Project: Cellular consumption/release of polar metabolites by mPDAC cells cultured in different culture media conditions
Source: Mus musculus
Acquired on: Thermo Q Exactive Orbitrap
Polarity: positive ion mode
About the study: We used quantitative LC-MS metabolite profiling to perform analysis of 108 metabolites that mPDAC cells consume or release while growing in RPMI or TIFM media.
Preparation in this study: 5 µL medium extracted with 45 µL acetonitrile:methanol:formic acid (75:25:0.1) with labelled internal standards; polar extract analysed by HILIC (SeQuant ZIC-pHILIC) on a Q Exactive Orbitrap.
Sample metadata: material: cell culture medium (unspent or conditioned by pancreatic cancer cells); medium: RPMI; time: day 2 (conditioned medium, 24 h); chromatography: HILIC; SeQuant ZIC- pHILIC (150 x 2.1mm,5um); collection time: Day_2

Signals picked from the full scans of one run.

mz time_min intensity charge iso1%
116.072 7.35 1.7e5 - -
242.114 7.35 1.4e5 - -
269.071 7.35 1.2e5 - -
166.094 7.35 5.9e4 - -
219.077 7.35 4.5e4 - -
189.087 7.37 5.8e5 - -
196.111 7.37 5.7e5 - -
211.069 7.37 2.7e5 1 15
268.151 7.37 9.1e4 - -
167.013 7.37 6.5e4 - -
138.095 7.39 1.9e5 - -
209.114 7.39 1.4e5 - -
301.172 7.39 9.2e4 - -
147.082 7.39 5.2e4 - -
175.108 7.39 4.8e4 - -
192.160 7.39 4.6e4 - -
326.124 7.41 9.7e4 - -
167.113 7.41 9.2e4 - -
226.083 7.41 8.3e4 - -
223.150 7.41 7.6e4 - -
202.108 7.41 6.0e4 - -
161.093 7.41 5.7e4 - -
179.126 7.41 5.3e4 - -
108.069 7.41 5.0e4 - -
152.102 7.43 2.2e5 - -
161.074 7.43 2.0e5 - -
302.276 7.43 7.7e4 - -
180.077 7.43 5.9e4 - -
186.161 7.43 5.6e4 - -
234.918 7.43 5.3e4 - -
172.061 7.43 4.7e4 - -
156.102 7.43 4.4e4 - -
179.056 7.45 1.5e5 - -
205.119 7.45 1.0e5 - -
258.109 7.45 6.2e4 - -
121.040 7.45 6.1e4 - -
134.091 7.45 6.0e4 - -
250.989 7.45 5.4e4 - -
220.082 7.45 5.1e4 - -
227.065 7.45 5.1e4 - -
260.137 7.45 5.0e4 - -
213.095 7.45 4.9e4 - -
156.071 7.45 4.4e4 - -
104.067 7.47 9.8e4 - -
140.048 7.47 5.8e4 - -
147.081 7.47 5.8e4 - -
142.117 7.47 5.2e4 - -
184.145 7.47 5.0e4 - -
192.112 7.47 4.5e4 - -
298.177 7.49 4.7e4 - -
184.072 7.51 5.1e5 1 6
316.191 7.51 8.8e4 - -
228.099 7.51 7.1e4 - -
198.124 7.51 6.4e4 - -
171.121 7.51 5.1e4 - -
262.095 7.53 7.9e4 - -
283.073 7.55 1.8e5 - -
340.349 7.57 5.9e4 - -
144.928 7.57 5.7e4 - -
168.066 7.57 5.3e4 - -
399.892 7.57 4.5e4 - -
243.080 7.59 2.3e5 - -
247.149 7.59 1.6e5 - -
230.114 7.59 1.4e5 - -
213.124 7.59 9.0e4 - -
98.072 7.59 7.3e4 - -
128.082 7.59 7.3e4 - -
183.113 7.59 6.0e4 - -
105.068 7.59 5.0e4 - -
264.156 7.61 4.4e5 - -
148.118 7.61 1.6e5 - -
129.103 7.61 1.6e5 - -
137.083 7.61 1.2e5 - -
243.120 7.61 1.0e5 - -
159.530 7.61 8.4e4 - -
346.195 7.61 8.3e4 - -
94.053 7.61 7.8e4 - -
335.028 7.61 7.0e4 - -
135.103 7.61 6.6e4 - -
125.091 7.61 5.6e4 - -
286.153 7.61 5.1e4 - -
238.200 7.61 4.4e4 - -
118.081 7.63 4.6e5 - -
130.087 7.63 1.9e5 - -
212.085 7.63 1.8e5 - -
236.145 7.63 1.4e5 - -
261.145 7.63 1.2e5 - -
262.149 7.63 9.2e4 - -
378.170 7.63 9.2e4 - -
157.170 7.63 8.4e4 - -
522.873 7.63 8.1e4 - -
383.218 7.63 6.8e4 - -
254.103 7.63 5.8e4 - -
119.084 7.65 2.8e5 - -
265.102 7.65 1.7e5 - -
195.135 7.65 1.6e5 - -
162.051 7.65 1.4e5 - -
360.199 7.65 1.3e5 - -
226.108 7.65 8.7e4 - -
310.238 7.65 8.4e4 - -
182.132 7.65 8.0e4 - -
125.108 7.65 7.6e4 - -
206.130 7.65 6.5e4 - -
109.124 7.65 4.8e4 - -
76.094 7.67 1.9e5 - -
455.422 7.67 1.6e5 - -
668.078 7.67 1.1e5 - -
162.097 7.67 9.5e4 - -
463.890 7.67 9.5e4 - -
177.116 7.67 7.6e4 - -
201.053 7.67 6.9e4 - -
106.075 7.67 6.4e4 - -
174.113 7.67 5.9e4 - -
106.972 7.67 5.7e4 - -
155.118 7.67 4.8e4 - -
329.175 7.69 3.4e5 - -
196.064 7.69 1.8e5 - -
122.100 7.69 1.4e5 - -
164.130 7.69 1.3e5 - -
288.204 7.69 8.7e4 - -
411.287 7.69 8.7e4 - -
74.214 7.69 6.2e4 - -
112.076 7.69 5.4e4 - -
356.219 7.71 4.3e5 1 32
214.108 7.71 3.4e5 - -
278.168 7.71 3.0e5 - -
382.098 7.71 2.4e5 - -
204.107 7.71 1.8e5 - -
73.084 7.71 1.7e5 - -
212.106 7.71 1.7e5 - -
304.121 7.71 1.4e5 - -
340.980 7.71 1.1e5 - -
638.126 7.71 1.1e5 - -
753.778 7.71 1.0e5 - -
865.302 7.71 1.0e5 - -
243.106 7.71 1.0e5 - -
159.469 7.71 8.8e4 - -
212.150 7.71 7.6e4 - -
150.225 7.71 7.3e4 - -
206.220 7.71 6.8e4 - -
108.151 7.71 6.3e4 - -
586.865 7.71 5.9e4 - -
98.791 7.71 5.8e4 - -
96.145 7.71 5.5e4 - -
329.142 7.71 5.5e4 - -
140.853 7.71 5.0e4 - -
250.115 7.73 1.8e5 - -
424.055 7.73 1.7e5 - -
118.080 7.73 1.7e5 - -
267.146 7.73 1.2e5 - -
865.315 7.73 1.2e5 - -
202.043 7.73 1.1e5 - -
174.088 7.73 1.0e5 - -
180.045 7.73 9.1e4 - -
173.117 7.73 8.6e4 - -
70.064 7.73 8.2e4 - -
178.108 7.73 7.9e4 - -
250.051 7.73 7.7e4 - -
88.810 7.73 6.2e4 - -
98.799 7.73 5.9e4 - -
169.098 7.73 5.8e4 - -
156.139 7.73 5.7e4 - -
90.042 7.73 5.4e4 - -
85.180 7.73 5.3e4 - -
133.820 7.73 5.2e4 - -
158.154 7.75 4.7e5 - -
118.102 7.75 1.9e5 - -
134.082 7.75 1.7e5 - -
464.183 7.75 1.2e5 - -
662.516 7.75 1.0e5 - -
322.088 7.75 1.0e5 - -
208.128 7.75 9.6e4 - -
167.024 7.75 8.6e4 - -
523.456 7.75 8.2e4 - -
260.774 7.75 7.6e4 - -
144.928 7.75 7.4e4 - -
206.215 7.75 7.1e4 - -
541.363 7.75 7.1e4 - -
134.118 7.75 7.1e4 - -
115.936 7.75 5.9e4 - -
82.646 7.75 5.4e4 - -
256.176 7.75 4.9e4 - -
85.220 7.75 4.6e4 - -
75.486 7.75 4.5e4 - -
128.071 7.77 2.0e5 - -
159.525 7.77 1.8e5 - -
216.124 7.77 1.8e5 - -
300.244 7.77 1.2e5 - -
356.102 7.77 1.1e5 - -
294.445 7.77 8.5e4 - -
335.056 7.77 7.8e4 - -
74.615 7.77 7.4e4 - -
125.920 7.77 7.1e4 - -
113.241 7.77 6.2e4 - -
99.431 7.77 5.7e4 - -
129.529 7.77 5.2e4 - -
278.112 7.79 5.2e5 - -
281.132 7.79 2.2e5 - -
136.097 7.79 8.6e4 - -
341.017 7.79 7.3e4 - -
